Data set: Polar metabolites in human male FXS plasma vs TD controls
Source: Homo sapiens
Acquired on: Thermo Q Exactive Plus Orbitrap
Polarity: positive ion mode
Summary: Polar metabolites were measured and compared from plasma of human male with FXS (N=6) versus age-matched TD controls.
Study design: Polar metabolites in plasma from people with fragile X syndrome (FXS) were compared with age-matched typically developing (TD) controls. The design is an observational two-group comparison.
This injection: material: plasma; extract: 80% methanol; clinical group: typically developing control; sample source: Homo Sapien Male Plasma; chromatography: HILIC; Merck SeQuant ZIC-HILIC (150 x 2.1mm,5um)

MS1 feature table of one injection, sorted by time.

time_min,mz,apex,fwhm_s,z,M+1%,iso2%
12.28,161.165,5.1e4,42,-,-,-
12.28,170.081,5.1e4,13,-,-,-
12.28,178.134,5.0e4,10,-,-,-
12.33,980.053,1.0e5,39,-,-,-
12.33,165.113,5.4e4,16,-,-,-
12.33,163.086,4.1e4,20,-,-,-
12.35,160.076,3.4e5,51,-,-,-
12.35,915.838,6.6e4,26,-,-,-
12.35,195.134,5.0e4,17,-,-,-
12.35,256.983,4.7e4,28,-,-,-
12.40,239.160,5.9e4,69,-,-,-
12.40,118.083,5.9e4,12,-,-,-
12.40,140.082,4.7e4,16,-,-,-
12.45,82.066,6.7e4,27,-,-,-
12.45,221.017,4.6e4,20,-,-,-
12.47,255.155,6.5e4,111,-,-,-
12.47,134.118,4.8e4,22,-,-,-
12.49,153.133,2.3e5,20,-,-,-
12.49,210.108,1.2e5,19,-,-,-
12.49,226.086,1.1e5,23,-,-,-
12.49,966.607,1.0e5,64,-,-,-
12.49,966.551,1.0e5,20,-,-,-
12.49,89.098,9.1e4,20,-,-,-
12.49,209.074,8.6e4,20,-,-,-
12.52,191.102,4.0e5,19,-,-,-
12.52,136.106,1.7e5,16,-,-,-
12.52,363.046,1.2e5,22,-,-,-
12.52,118.090,7.7e4,14,-,-,-
12.52,179.154,7.6e4,33,-,-,-
12.52,358.200,6.6e4,10,-,-,-
12.52,316.190,5.3e4,25,-,-,-
12.52,114.078,4.5e4,16,-,-,-
12.54,146.165,3.7e5,129,-,-,-
12.54,246.181,9.0e4,19,-,-,-
12.54,225.144,6.2e4,27,-,-,-
12.54,128.107,5.1e4,12,-,-,-
12.54,315.187,4.9e4,10,-,-,-
12.54,133.079,4.7e4,20,-,-,-
12.57,280.186,3.0e5,62,-,-,-
12.57,191.077,2.8e5,20,-,-,-
12.57,138.074,8.9e4,19,-,-,-
12.57,170.081,5.1e4,16,-,-,-
12.57,358.218,5.0e4,10,-,-,-
12.57,142.106,5.0e4,38,-,-,-
12.59,127.087,5.7e5,22,1,7,-
12.59,959.212,6.0e4,7,-,-,-
12.59,129.055,5.9e4,72,-,-,-
12.61,119.085,8.2e4,16,-,-,-
12.61,980.163,8.0e4,13,-,-,-
12.61,188.139,6.5e4,9,-,-,-
12.61,123.092,6.2e4,26,-,-,-
12.61,141.121,5.6e4,9,-,-,-
12.61,156.138,5.0e4,14,-,-,-
12.64,192.102,5.7e4,19,-,-,-
12.64,103.123,5.1e4,10,-,-,-
12.66,140.126,5.6e4,59,-,-,-
12.66,136.097,5.2e4,14,-,-,-
12.66,220.133,4.8e4,20,-,-,-
12.66,174.124,4.6e4,12,-,-,-
12.69,222.116,4.8e4,20,-,-,-
12.71,114.078,6.3e4,10,-,-,-
12.71,230.140,6.0e4,65,-,-,-
12.71,169.133,4.7e4,10,-,-,-
12.73,915.680,1.0e5,26,-,-,-
12.76,119.085,8.2e4,13,-,-,-
12.76,114.128,4.2e4,7,-,-,-
12.76,136.076,4.2e4,10,-,-,-
12.78,979.941,1.0e5,23,-,-,-
12.78,120.081,5.7e4,59,-,-,-
12.78,120.091,5.4e4,13,-,-,-
12.78,161.165,4.9e4,16,-,-,-
12.83,168.113,5.5e4,6,-,-,-
12.83,187.144,4.1e4,12,-,-,-
12.86,915.576,1.2e5,10,-,-,-
12.88,118.090,6.3e4,46,-,-,-
12.88,120.066,5.3e4,16,-,-,-
12.90,966.718,9.2e4,26,-,-,-
12.90,138.066,6.2e4,143,-,-,-
12.90,141.121,5.2e4,9,-,-,-
12.90,269.211,4.3e4,13,-,-,-
12.90,138.091,4.3e4,9,-,-,-
12.93,124.041,1.6e5,13,-,-,-
12.93,980.052,1.4e5,27,-,-,-
12.93,966.496,1.2e5,39,-,-,-
12.93,966.439,1.1e5,35,-,-,-
12.93,83.050,6.0e4,65,-,-,-
12.93,142.134,4.8e4,22,-,-,-
12.93,214.099,4.2e4,12,-,-,-
12.95,915.734,7.1e4,22,-,-,-
12.95,310.114,5.4e4,104,-,-,-
12.95,211.108,4.5e4,14,-,-,-
12.98,119.085,9.2e4,7,-,-,-
12.98,254.092,7.4e4,12,-,-,-
12.98,89.060,5.5e4,27,-,-,-
13.00,175.127,1.9e5,23,-,-,-
13.00,175.125,1.7e5,20,-,-,-
13.00,191.186,1.6e5,123,-,-,-
13.00,869.946,1.2e5,16,-,-,-
13.00,157.108,8.8e4,22,-,-,-
13.00,238.114,8.0e4,19,-,-,-
